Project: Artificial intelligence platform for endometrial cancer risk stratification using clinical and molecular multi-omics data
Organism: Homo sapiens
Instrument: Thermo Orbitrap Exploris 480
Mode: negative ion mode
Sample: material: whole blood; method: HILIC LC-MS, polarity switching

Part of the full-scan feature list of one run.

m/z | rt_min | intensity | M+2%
80.965 | 5.29 | 1.2e6 | -
81.953 | 5.29 | 1.1e6 | -
365.135 | 5.29 | 9.1e5 | -
581.279 | 5.29 | 8.7e5 | -
663.359 | 5.29 | 8.5e5 | -
106.981 | 5.29 | 6.7e5 | -
183.023 | 5.29 | 6.6e5 | -
443.156 | 5.29 | 6.6e5 | -
1053.537 | 5.29 | 6.3e5 | -
89.028 | 5.29 | 4.6e5 | -
606.328 | 5.30 | 6.5e6 | -
269.088 | 5.30 | 1.7e6 | -
515.286 | 5.30 | 9.9e5 | -
608.343 | 5.30 | 9.8e5 | -
141.067 | 5.30 | 9.5e5 | -
180.057 | 5.30 | 8.2e5 | -
196.062 | 5.30 | 7.6e5 | -
512.250 | 5.30 | 6.2e5 | -
526.265 | 5.30 | 5.8e5 | -
283.626 | 5.30 | 5.7e5 | -
141.013 | 5.30 | 5.2e5 | -
240.018 | 5.30 | 5.2e5 | -
302.661 | 5.31 | 7.5e6 | -
818.991 | 5.31 | 3.9e6 | 11
111.020 | 5.31 | 1.9e6 | -
331.176 | 5.31 | 1.6e6 | -
192.034 | 5.31 | 1.5e6 | -
217.048 | 5.31 | 9.3e5 | -
116.067 | 5.31 | 8.6e5 | -
242.960 | 5.31 | 6.9e5 | -
255.114 | 5.31 | 6.8e5 | -
357.280 | 5.31 | 6.4e5 | -
392.693 | 5.31 | 6.2e5 | -
518.228 | 5.31 | 6.2e5 | -
158.046 | 5.31 | 5.6e5 | -
75.009 | 5.32 | 4.8e6 | -
116.929 | 5.32 | 3.9e6 | -
102.020 | 5.32 | 3.6e6 | -
303.669 | 5.32 | 1.6e6 | -
381.076 | 5.32 | 1.4e6 | -
116.077 | 5.32 | 1.3e6 | -
116.076 | 5.32 | 1.1e6 | -
564.997 | 5.32 | 8.9e5 | -
130.051 | 5.32 | 8.3e5 | -
580.971 | 5.32 | 7.6e5 | -
242.052 | 5.32 | 7.5e5 | -
727.968 | 5.32 | 5.3e5 | -
711.993 | 5.32 | 4.8e5 | -
71.014 | 5.33 | 8.1e6 | -
265.137 | 5.33 | 3.4e6 | -
111.020 | 5.33 | 3.1e6 | -
119.035 | 5.33 | 2.8e6 | -
531.280 | 5.33 | 2.5e6 | -
150.023 | 5.33 | 2.2e6 | -
196.073 | 5.33 | 2.0e6 | -
242.034 | 5.33 | 1.5e6 | -
505.265 | 5.33 | 1.5e6 | -
408.678 | 5.33 | 1.0e6 | -
198.075 | 5.33 | 9.0e5 | -
554.243 | 5.33 | 8.4e5 | -
729.953 | 5.33 | 8.0e5 | -
311.169 | 5.33 | 5.8e5 | -
236.079 | 5.33 | 5.7e5 | -
325.185 | 5.33 | 5.6e5 | -
157.014 | 5.33 | 4.4e5 | -
85.029 | 5.34 | 7.6e6 | -
209.104 | 5.34 | 6.6e6 | -
146.082 | 5.34 | 3.2e6 | -
163.040 | 5.34 | 2.9e6 | -
163.025 | 5.34 | 2.1e6 | -
287.052 | 5.34 | 2.1e6 | -
276.618 | 5.34 | 1.9e6 | -
244.130 | 5.34 | 1.1e6 | -
93.035 | 5.34 | 8.4e5 | -
803.393 | 5.34 | 6.1e5 | -
282.618 | 5.34 | 5.4e5 | -
555.245 | 5.34 | 5.3e5 | -
283.130 | 5.34 | 5.3e5 | -
327.063 | 5.35 | 2.9e6 | -
202.072 | 5.35 | 2.5e6 | -
144.030 | 5.35 | 2.3e6 | -
124.014 | 5.35 | 1.9e6 | -
383.122 | 5.35 | 1.8e6 | -
336.657 | 5.35 | 1.6e6 | -
119.050 | 5.35 | 1.4e6 | -
259.013 | 5.35 | 1.4e6 | -
176.039 | 5.35 | 1.1e6 | -
369.192 | 5.35 | 1.0e6 | -
405.104 | 5.35 | 8.6e5 | -
343.037 | 5.35 | 7.6e5 | -
323.163 | 5.35 | 6.6e5 | -
399.096 | 5.35 | 5.5e5 | -
207.089 | 5.35 | 4.7e5 | -
237.091 | 5.37 | 4.6e6 | 16
262.070 | 5.37 | 1.9e6 | -
103.004 | 5.37 | 1.8e6 | -
202.049 | 5.37 | 1.6e6 | -
283.068 | 5.37 | 1.6e6 | -
213.113 | 5.37 | 8.5e5 | -
218.023 | 5.37 | 7.3e5 | -
421.078 | 5.37 | 6.7e5 | -
184.073 | 5.37 | 5.9e5 | -
265.148 | 5.37 | 5.3e5 | -
423.275 | 5.37 | 5.0e5 | -
318.082 | 5.37 | 4.9e5 | -
151.026 | 5.37 | 4.5e5 | -
505.317 | 5.37 | 4.5e5 | -
385.088 | 5.37 | 4.4e5 | -
143.035 | 5.38 | 3.3e6 | -
117.019 | 5.38 | 1.4e6 | -
83.014 | 5.38 | 1.3e6 | -
171.077 | 5.38 | 1.2e6 | -
304.161 | 5.38 | 1.2e6 | -
607.350 | 5.38 | 7.7e5 | -
329.029 | 5.38 | 7.1e5 | -
78.986 | 5.38 | 6.1e5 | -
86.033 | 5.38 | 5.2e5 | -
144.067 | 5.38 | 4.8e5 | -
541.265 | 5.39 | 4.8e6 | 9
95.014 | 5.39 | 2.0e6 | -
624.339 | 5.39 | 1.8e6 | -
295.173 | 5.39 | 9.4e5 | -
481.208 | 5.39 | 8.3e5 | -
483.224 | 5.39 | 6.9e5 | -
345.228 | 5.39 | 6.4e5 | -
609.364 | 5.39 | 6.4e5 | -
1002.910 | 5.39 | 6.3e5 | -
360.099 | 5.39 | 6.0e5 | -
328.153 | 5.39 | 5.6e5 | -
75.009 | 5.40 | 8.0e6 | -
311.666 | 5.40 | 6.6e6 | -
116.929 | 5.40 | 5.2e6 | -
119.035 | 5.40 | 3.5e6 | -
321.147 | 5.40 | 1.8e6 | -
302.110 | 5.40 | 1.2e6 | -
78.919 | 5.40 | 8.7e5 | -
98.025 | 5.40 | 8.4e5 | -
239.077 | 5.40 | 8.2e5 | -
237.099 | 5.40 | 6.7e5 | -
97.029 | 5.40 | 6.6e5 | -
117.929 | 5.40 | 6.4e5 | -
102.056 | 5.40 | 6.1e5 | -
253.056 | 5.41 | 1.8e6 | -
114.020 | 5.41 | 1.5e6 | -
271.067 | 5.41 | 1.0e6 | -
99.009 | 5.41 | 8.6e5 | -
401.697 | 5.41 | 7.3e5 | -
274.112 | 5.41 | 6.8e5 | -
317.169 | 5.41 | 5.6e5 | -
472.204 | 5.41 | 4.5e5 | -
172.098 | 5.42 | 7.5e6 | -
248.150 | 5.42 | 4.6e6 | -
855.849 | 5.42 | 2.3e6 | 40
131.035 | 5.42 | 2.1e6 | -
73.030 | 5.42 | 1.6e6 | -
110.097 | 5.42 | 1.3e6 | -
80.917 | 5.42 | 1.0e6 | -
175.072 | 5.42 | 9.5e5 | -
152.108 | 5.42 | 9.0e5 | -
491.229 | 5.42 | 8.4e5 | -
132.067 | 5.42 | 8.1e5 | -
91.004 | 5.42 | 8.0e5 | -
115.076 | 5.42 | 8.0e5 | -
193.051 | 5.42 | 7.8e5 | -
180.060 | 5.42 | 6.7e5 | -
463.306 | 5.42 | 5.9e5 | -
367.158 | 5.42 | 5.2e5 | -
194.119 | 5.42 | 5.0e5 | -
182.997 | 5.42 | 4.8e5 | -
271.155 | 5.42 | 4.6e5 | -
187.072 | 5.43 | 6.5e6 | -
265.181 | 5.43 | 1.7e6 | -
230.115 | 5.43 | 1.1e6 | -
221.067 | 5.43 | 8.9e5 | -
344.654 | 5.43 | 8.3e5 | -
202.109 | 5.43 | 6.3e5 | -
125.024 | 5.43 | 5.6e5 | -
385.205 | 5.43 | 4.5e5 | -
335.649 | 5.44 | 1.6e6 | -
101.072 | 5.44 | 9.0e5 | -
310.658 | 5.44 | 8.6e5 | -
337.125 | 5.44 | 7.4e5 | -
509.239 | 5.44 | 7.0e5 | -
156.030 | 5.44 | 6.8e5 | -
304.152 | 5.44 | 6.6e5 | -
194.046 | 5.44 | 6.3e5 | -
311.159 | 5.44 | 6.2e5 | -
113.072 | 5.44 | 5.3e5 | -
109.041 | 5.44 | 5.0e5 | -
303.003 | 5.44 | 4.8e5 | -
75.009 | 5.45 | 5.1e6 | -
127.051 | 5.45 | 3.9e6 | -
346.993 | 5.45 | 1.8e6 | -
153.019 | 5.45 | 1.8e6 | -
157.062 | 5.45 | 1.6e6 | -
276.618 | 5.45 | 1.6e6 | -
189.088 | 5.45 | 1.3e6 | -
145.062 | 5.45 | 1.1e6 | -
320.053 | 5.45 | 1.1e6 | -
277.069 | 5.45 | 9.2e5 | -
